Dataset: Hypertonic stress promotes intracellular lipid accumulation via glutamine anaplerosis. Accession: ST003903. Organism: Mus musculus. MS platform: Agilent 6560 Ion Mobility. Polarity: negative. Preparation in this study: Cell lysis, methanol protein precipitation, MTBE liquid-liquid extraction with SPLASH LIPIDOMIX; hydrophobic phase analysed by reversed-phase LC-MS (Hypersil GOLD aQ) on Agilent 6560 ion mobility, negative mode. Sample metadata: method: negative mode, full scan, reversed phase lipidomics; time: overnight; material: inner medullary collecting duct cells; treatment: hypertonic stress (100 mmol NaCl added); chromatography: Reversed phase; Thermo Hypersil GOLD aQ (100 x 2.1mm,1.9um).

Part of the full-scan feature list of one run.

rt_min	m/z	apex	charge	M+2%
17.78	242.9913	1.4e4	-	-
17.78	801.0480	1.4e4	-	-
17.78	863.0538	1.2e4	-	-
17.78	292.9979	1.2e4	-	-
17.78	266.9983	1.2e4	-	-
17.78	1099.0732	1.0e4	-	-
17.78	212.9976	9.1e3	-	-
17.79	595.0267	1.6e4	-	-
17.79	869.0534	1.3e4	-	-
17.79	949.0602	1.2e4	-	-
17.79	267.0053	1.2e4	-	-
17.79	305.0199	1.1e4	-	-
17.81	369.0071	1.6e4	-	-
17.81	525.0245	1.5e4	-	-
17.81	273.0075	1.2e4	-	-
17.81	1191.0816	8.1e3	-	-
17.83	885.8997	1.8e4	1	-
17.83	915.9084	9.2e3	-	-
17.83	431.2282	8.7e3	-	-
17.84	327.2535	8.5e3	-	-
17.88	1479.0200	1.1e4	-	-
17.91	1439.9953	1.2e4	1	-
17.91	832.6066	9.2e3	-	-
17.91	712.4858	8.9e3	-	-
17.91	816.5781	8.7e3	-	-
17.91	257.1754	8.5e3	-	-
17.91	173.0454	8.0e3	-	-
17.91	845.6124	7.9e3	-	-
17.93	1478.0115	1.1e4	-	-
17.98	263.0099	8.4e3	-	-
17.99	285.2067	1.2e4	-	-
18.01	703.7329	1.4e4	-	-
18.01	243.1600	1.4e4	-	-
18.01	369.1924	8.6e3	-	-
18.01	185.0816	8.3e3	-	-
18.02	201.1130	9.7e3	-	-
18.02	127.0400	8.7e3	-	-
18.02	299.1499	8.3e3	-	-
18.02	315.1447	8.2e3	-	-
18.02	215.1283	7.9e3	-	-
